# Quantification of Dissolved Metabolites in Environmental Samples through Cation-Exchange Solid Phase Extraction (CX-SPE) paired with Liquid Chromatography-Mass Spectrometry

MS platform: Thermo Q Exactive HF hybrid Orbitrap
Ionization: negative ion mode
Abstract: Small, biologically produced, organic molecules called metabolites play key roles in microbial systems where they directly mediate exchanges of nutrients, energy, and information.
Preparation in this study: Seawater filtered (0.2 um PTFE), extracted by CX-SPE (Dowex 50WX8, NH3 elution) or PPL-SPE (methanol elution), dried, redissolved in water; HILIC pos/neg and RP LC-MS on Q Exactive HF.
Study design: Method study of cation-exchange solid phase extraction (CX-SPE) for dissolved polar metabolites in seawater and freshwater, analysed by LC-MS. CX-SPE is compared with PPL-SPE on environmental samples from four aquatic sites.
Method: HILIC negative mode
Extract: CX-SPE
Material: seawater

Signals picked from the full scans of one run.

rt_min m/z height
7.15 163.062 3.9e5
7.15 133.051 3.6e5
7.15 130.040 3.3e5
7.21 114.019 9.6e5
7.21 122.975 7.4e5
7.23 214.018 6.1e5
7.23 203.489 4.1e5
7.38 128.034 4.3e5
7.43 61.001 4.3e5
7.44 107.035 1.6e6
7.44 132.056 1.0e6
7.44 193.050 8.4e5
7.44 145.051 5.9e5
7.44 120.056 5.7e5
7.44 121.051 5.0e5
7.44 136.051 4.6e5
7.44 163.062 4.4e5
7.44 133.051 4.0e5
7.44 131.035 3.9e5
7.44 148.051 3.6e5
7.44 118.040 3.3e5
7.44 159.067 3.2e5
7.52 83.024 1.4e6
7.52 65.013 8.1e5
7.55 93.034 3.2e5
7.57 137.024 5.3e5
7.58 123.970 4.5e5
7.71 172.991 1.8e7
7.80 228.034 1.2e6
7.88 137.986 1.2e6
7.89 75.008 9.3e5
7.94 200.986 4.4e5
7.97 96.959 1.9e6
7.99 139.965 2.8e6
8.03 139.006 5.0e5
8.21 65.013 7.0e5
8.21 92.024 5.0e5
8.22 132.056 8.3e5
8.22 145.051 5.7e5
8.33 252.884 4.1e5
8.35 80.916 4.8e6
8.35 78.918 3.9e6
8.35 142.916 5.2e5
8.35 254.882 4.8e5
8.35 61.996 3.3e5
8.36 140.918 4.7e5
8.55 83.024 1.0e6
8.60 139.006 4.5e5
8.63 152.002 5.1e5
8.64 170.996 5.5e5
8.67 166.054 2.4e7
8.67 91.029 8.3e5
8.67 199.007 6.3e5
8.67 200.094 4.6e5
8.69 61.987 8.5e6
8.69 107.035 4.2e6
8.69 121.051 1.9e6
8.69 109.040 1.9e6
8.69 132.056 1.8e6
8.69 82.040 1.3e6
8.69 145.051 1.2e6
8.69 148.051 7.3e5
8.69 131.035 7.2e5
8.69 120.056 7.1e5
8.69 118.040 6.9e5
8.69 133.051 6.7e5
8.69 171.067 6.6e5
8.69 66.009 6.5e5
8.69 136.051 6.5e5
8.69 122.035 6.3e5
8.69 157.051 6.1e5
8.69 163.062 6.0e5
8.69 206.047 5.8e5
8.69 139.965 5.7e5
8.69 130.040 5.6e5
8.69 134.035 5.2e5
8.69 135.067 5.0e5
8.69 159.067 5.0e5
8.69 147.067 4.8e5
8.69 105.045 4.7e5
8.69 150.067 4.5e5
8.69 96.959 4.3e5
8.69 175.062 4.2e5
8.69 123.055 4.0e5
8.69 173.083 3.9e5
8.69 90.009 3.7e5
8.69 179.057 3.6e5
8.69 186.078 3.4e5
8.69 162.067 3.3e5
8.69 95.024 3.3e5
8.69 108.019 3.2e5
8.69 256.086 3.2e5
8.69 189.078 3.1e5
8.74 167.997 1.3e6
8.75 91.029 8.0e5
8.77 61.987 4.3e6
8.78 83.024 1.3e6
8.78 165.981 8.9e5
8.84 61.001 3.3e5
8.89 120.959 6.4e5
8.91 137.986 1.6e7
8.91 61.001 4.2e5
8.92 79.956 3.6e5
8.97 173.957 3.1e5
9.09 154.947 1.3e6
9.09 176.997 3.7e5
9.11 172.957 3.2e6
9.11 65.013 5.2e5
9.15 83.024 1.4e6
9.25 208.934 2.3e6
9.25 246.057 9.3e5
9.25 210.932 8.9e5
9.25 286.912 8.8e5
9.25 187.097 6.2e5
9.25 96.969 4.8e5
9.25 288.909 4.4e5
9.30 88.003 1.1e6
9.33 241.010 3.7e5
9.52 143.034 3.3e5
9.58 179.035 7.2e5
9.66 145.051 5.6e5
9.66 118.040 3.2e5
9.73 61.001 4.0e5
9.96 65.013 6.0e5
9.96 92.024 4.5e5
9.98 91.029 7.5e5
10.09 176.993 1.6e6
10.09 80.964 7.6e5
10.12 230.013 2.3e6
10.13 173.082 3.8e5
10.18 61.987 4.1e6
10.18 107.035 2.2e6
10.18 121.051 9.2e5
10.18 131.035 4.9e5
10.18 148.051 4.9e5
10.18 118.040 4.8e5
10.18 133.051 4.6e5
10.18 120.056 4.4e5
10.18 163.062 4.4e5
10.18 134.035 4.2e5
10.18 66.009 4.2e5
10.18 122.035 4.0e5
10.18 171.067 3.9e5
10.18 130.040 3.7e5
10.20 109.040 1.3e6
10.20 132.056 1.1e6
10.20 145.051 7.2e5
10.20 210.004 5.1e5
10.20 136.051 4.8e5
10.20 105.045 4.0e5
10.26 61.001 4.3e5
10.29 128.032 1.9e6
10.33 177.981 3.4e5
10.34 95.975 1.8e6
10.44 221.024 5.0e5
10.52 129.018 2.1e6
10.52 226.010 4.9e5
10.53 85.028 5.1e5
10.58 121.029 3.4e5
10.83 195.051 1.2e6
10.88 115.003 1.9e6
10.88 91.058 3.5e5
10.90 71.013 4.0e5
10.91 143.034 4.3e5
11.03 207.992 4.0e5
11.07 229.018 3.3e5
11.14 190.991 3.8e5
11.15 200.986 5.3e5
11.38 131.035 4.4e5
11.39 351.042 2.0e6
11.44 195.051 9.7e5
11.46 233.924 6.7e5
11.47 172.957 2.0e7
11.47 232.925 4.6e6
11.47 173.957 2.1e6
11.47 174.954 1.4e6
11.47 208.934 1.0e6
11.47 292.892 8.9e5
11.47 210.932 5.0e5
11.47 194.940 4.9e5
11.47 288.910 3.3e5
11.49 94.980 7.4e7
11.49 76.969 9.8e6
11.49 154.947 7.9e6
11.49 95.979 3.7e6
11.49 310.903 1.0e6
11.49 155.946 8.0e5
11.49 286.913 7.6e5
11.49 77.968 6.2e5
11.49 78.966 5.7e5
11.49 234.922 4.7e5
11.51 156.943 5.1e5
11.52 61.001 4.9e5
11.52 61.996 4.0e5
11.55 165.019 5.5e6
11.55 121.029 2.1e6
11.82 91.029 6.9e5
11.82 136.051 3.6e5
11.82 131.036 3.3e5
12.08 154.947 2.3e6
12.16 116.928 6.3e5
12.16 194.906 4.0e5
12.19 229.018 1.5e6
12.19 114.004 3.1e5
12.24 111.970 3.6e5
12.29 116.928 6.2e5
12.29 135.944 5.1e5
12.29 194.906 4.2e5
12.30 181.014 4.0e5
12.67 352.147 4.6e5
12.69 353.150 3.9e6
12.69 389.127 4.0e5
12.70 147.029 5.0e5
12.75 116.928 5.1e5
12.77 121.043 7.3e6
12.77 77.053 5.1e5
12.77 117.018 4.2e5
12.78 61.987 1.9e6
12.80 171.016 6.4e5
12.95 96.976 6.1e5
13.01 188.939 3.3e5
13.08 91.029 5.7e5
13.20 116.928 4.4e5
13.23 103.003 5.2e5
13.25 122.967 3.8e5
13.36 133.013 2.4e6
13.41 165.019 1.1e6
13.41 121.029 3.1e5
13.46 228.932 5.6e5
13.90 200.986 3.9e5
13.92 132.056 7.9e5
13.92 91.029 7.0e5
13.92 131.035 3.3e5
14.05 162.959 5.3e5
14.20 294.904 3.1e5
14.35 262.961 3.2e5
14.37 99.988 5.1e6
14.37 155.988 2.4e6
14.37 222.968 5.9e5
14.38 200.986 2.4e7
14.38 100.490 4.2e5
14.40 61.987 1.5e6
14.45 116.928 4.3e5
14.45 158.008 3.7e5
14.66 288.950 3.8e5
14.74 88.987 6.0e6
14.87 138.970 1.1e7
14.87 79.956 9.7e5
14.87 97.958 5.8e5
14.90 216.909 1.5e6
14.92 96.959 9.8e7
14.92 194.927 1.3e7
14.92 118.941 3.2e6
14.92 61.996 4.2e5
14.94 61.001 6.1e5
14.97 174.937 1.3e6
14.97 61.987 1.2e6
15.00 252.915 9.8e5
15.00 122.035 3.6e5
15.02 216.981 1.1e6
15.02 230.997 4.1e5
15.02 270.926 3.4e5
15.03 96.976 5.3e5
15.08 61.987 1.3e6
15.11 158.934 4.3e5
15.28 96.976 4.4e5
15.34 172.957 1.2e6
15.38 136.051 3.5e5
15.39 154.947 4.5e5
15.49 61.987 1.4e6
15.49 116.928 5.2e5
15.49 200.986 4.1e5
15.49 194.906 3.7e5
15.90 122.035 3.1e5
15.97 61.987 1.1e6
15.99 95.979 5.8e5
16.02 80.964 5.3e5
16.04 91.029 7.2e5
16.04 120.056 3.8e5
16.04 61.001 3.3e5
16.17 137.940 3.3e5
16.18 135.944 8.7e5
16.20 96.976 3.7e5
16.28 194.906 4.9e5
16.33 91.029 7.2e5
16.79 122.035 3.4e5
16.82 96.976 3.1e5
16.86 61.987 9.6e5
16.97 91.029 9.0e5
16.97 122.035 4.5e5
17.04 61.987 9.4e5
17.07 96.976 3.1e5
17.22 61.987 1.0e6
17.22 136.051 4.4e5
17.22 105.045 4.3e5
17.22 120.056 4.3e5
17.22 122.035 3.8e5
17.22 61.001 3.2e5
17.24 116.928 1.2e6
17.39 61.987 1.0e6
17.47 122.035 3.8e5
17.50 96.976 3.2e5
17.60 122.035 4.5e5
17.62 61.987 1.0e6
17.70 61.987 9.6e5
17.78 61.987 9.8e5
17.80 91.029 9.2e5
17.80 105.045 4.0e5
17.85 91.029 7.7e5
17.88 80.964 4.9e5
17.95 61.987 1.1e6
18.03 105.045 4.0e5
18.21 61.987 1.0e6
18.36 96.976 3.3e5
18.39 80.964 6.6e5
18.46 61.987 1.2e6
18.57 92.024 5.8e5
18.57 122.035 5.5e5
18.64 118.040 4.3e5
18.95 96.976 3.4e5
19.06 82.029 5.9e5
19.06 82.040 5.5e5
19.08 68.013 7.2e5
19.08 120.056 6.2e5
19.18 61.987 1.1e6
19.24 131.035 6.4e5
19.24 105.045 5.6e5
19.36 61.987 1.0e6
19.46 61.987 1.2e6
19.52 105.045 5.2e5
19.69 91.029 1.2e6
19.70 204.989 3.6e5
19.91 61.987 1.1e6
20.06 61.987 1.0e6
20.08 96.976 3.3e5
20.13 105.045 4.5e5
20.16 120.056 5.6e5
20.19 61.987 1.2e6
20.21 95.979 4.7e5
20.23 122.035 6.7e5
20.26 122.967 3.6e5
20.26 188.939 3.1e5
20.36 61.987 1.1e6
20.49 61.987 9.8e5
20.64 61.987 1.0e6
20.73 228.932 5.7e5
20.77 80.964 6.2e5
20.80 107.035 2.4e6
20.80 132.056 1.3e6
20.80 92.024 7.4e5
20.80 131.035 7.1e5
20.80 122.035 7.1e5
20.80 120.056 6.5e5
20.80 105.045 5.7e5
20.80 118.040 5.3e5
20.80 171.067 4.3e5
20.80 157.051 4.2e5
20.80 159.067 4.2e5
20.80 133.051 4.0e5
20.80 189.078 3.1e5
20.82 61.987 1.1e6
20.86 154.947 3.6e5
21.04 61.987 1.1e6
21.12 109.040 2.6e6
21.12 120.056 6.5e5
21.12 100.985 6.4e5
21.12 121.051 6.2e5
21.12 107.024 5.6e5
21.12 110.035 5.0e5
21.12 150.067 4.6e5
21.16 95.979 4.7e5
21.21 135.944 5.8e5
21.22 172.957 8.9e5
21.34 61.001 3.9e5
21.35 96.976 3.3e5
21.37 106.040 6.6e6
21.37 91.029 1.4e6
21.37 68.013 1.1e6
21.37 145.051 1.0e6
21.37 148.051 8.3e5
21.37 136.051 8.0e5
21.37 163.062 6.9e5
21.37 81.045 5.9e5
21.37 130.040 4.9e5
21.37 123.055 4.4e5
21.37 175.062 4.1e5
21.37 124.051 4.0e5
21.37 138.066 3.3e5
21.45 61.987 1.0e6
21.47 162.959 5.8e5
